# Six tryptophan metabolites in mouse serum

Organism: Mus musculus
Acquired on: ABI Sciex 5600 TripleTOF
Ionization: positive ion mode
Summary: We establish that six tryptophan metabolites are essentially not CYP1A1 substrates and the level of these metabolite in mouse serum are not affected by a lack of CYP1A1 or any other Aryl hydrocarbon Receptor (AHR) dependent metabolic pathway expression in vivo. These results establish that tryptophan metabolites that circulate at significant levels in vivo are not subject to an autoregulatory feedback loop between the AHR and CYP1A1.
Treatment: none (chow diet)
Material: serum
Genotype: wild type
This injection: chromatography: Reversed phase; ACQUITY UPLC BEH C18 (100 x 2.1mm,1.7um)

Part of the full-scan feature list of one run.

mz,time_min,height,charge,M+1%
876.5400,8.12,3.9e2,-,-
928.5636,8.12,3.9e2,-,-
985.0071,8.12,3.7e2,-,-
984.7983,8.12,3.4e2,-,-
946.5785,8.12,2.7e2,-,-
117.9338,8.12,2.5e2,-,-
941.1879,8.12,1.9e2,-,-
158.9608,8.16,1.2e3,-,-
269.1739,8.16,9.5e2,-,-
918.3647,8.16,4.7e2,-,-
947.7882,8.16,4.4e2,-,-
929.5681,8.16,4.3e2,-,-
985.1870,8.16,3.9e2,-,-
990.6031,8.16,3.3e2,-,-
960.1960,8.16,3.1e2,-,-
361.0050,8.16,3.1e2,-,-
962.8022,8.16,3.0e2,-,-
122.0957,8.16,3.0e2,-,-
988.3699,8.16,2.1e2,-,-
141.9576,8.16,2.0e2,-,-
416.9950,8.20,1.6e3,1,31
367.0214,8.20,1.4e3,1,19
963.1904,8.20,5.4e2,-,-
978.5809,8.20,5.3e2,-,-
940.7839,8.20,4.8e2,-,-
962.9971,8.20,4.6e2,-,-
399.1982,8.20,4.4e2,-,-
974.7794,8.20,4.1e2,-,-
335.1254,8.20,4.1e2,-,-
901.5549,8.20,3.9e2,-,-
940.5732,8.20,3.9e2,1,63
325.1614,8.20,3.6e2,-,-
962.5895,8.20,3.5e2,-,-
965.5881,8.20,3.0e2,-,-
935.7643,8.20,2.9e2,-,-
946.9780,8.20,2.9e2,-,-
990.0005,8.20,2.7e2,-,-
948.5820,8.20,2.4e2,-,-
960.0878,8.20,2.3e2,-,-
128.9507,8.20,2.3e2,-,-
992.9933,8.20,2.2e2,-,-
998.4149,8.20,2.1e2,-,-
126.9619,8.20,2.1e2,-,-
992.4051,8.20,1.9e2,1,97
281.1352,8.25,2.0e3,-,-
567.3328,8.25,1.1e3,1,49
449.2699,8.25,9.6e2,-,-
988.2128,8.25,6.7e2,-,-
918.7672,8.25,5.0e2,-,-
963.3900,8.25,4.6e2,-,-
985.4109,8.25,4.1e2,-,-
985.6078,8.25,4.1e2,-,-
993.6030,8.25,4.0e2,-,-
965.3891,8.25,3.6e2,-,-
967.3978,8.25,3.5e2,-,-
208.9431,8.25,3.4e2,-,-
992.5882,8.25,3.1e2,-,-
995.1064,8.25,3.1e2,-,-
987.4074,8.25,2.8e2,1,87
982.2017,8.25,2.6e2,-,-
96.9603,8.25,2.3e2,-,-
444.3161,8.25,2.3e2,-,-
970.5859,8.25,2.2e2,-,-
213.1099,8.25,2.1e2,-,-
190.9320,8.25,2.0e2,-,-
249.1089,8.29,2.5e3,-,-
333.1436,8.29,1.6e3,-,-
985.2080,8.29,3.3e2,-,-
157.1214,8.33,1.6e3,-,-
221.1145,8.38,1.9e2,-,-
287.1843,8.46,2.5e3,-,-
298.0700,8.46,1.2e3,-,-
611.3566,8.46,1.2e3,-,-
162.0750,8.46,4.2e2,-,-
657.2137,8.51,2.6e3,-,-
542.2171,8.51,2.5e3,-,-
143.1051,8.51,2.1e3,-,-
212.1347,8.51,1.8e3,-,-
153.0899,8.51,1.8e3,-,-
135.0806,8.51,1.6e3,-,-
613.1670,8.51,1.2e3,-,-
97.1006,8.51,1.1e3,-,-
629.1310,8.51,8.2e2,-,-
163.0758,8.51,3.7e2,-,-
371.1014,8.55,2.4e3,-,-
249.1084,8.55,1.8e3,-,-
266.1269,8.55,1.5e3,-,-
496.2701,8.55,1.3e3,-,-
626.1489,8.55,1.1e3,-,-
314.1651,8.55,8.4e2,-,-
215.0583,8.55,5.9e2,-,-
355.0700,8.55,4.1e2,-,-
688.1398,8.55,3.8e2,-,-
391.2850,8.59,1.4e3,-,-
336.2394,8.59,9.9e2,-,-
514.2805,8.59,5.0e2,-,-
292.1206,8.63,8.6e2,-,-
286.1114,8.63,6.7e2,-,-
389.0854,8.63,5.5e2,-,-
193.1217,8.63,5.1e2,-,-
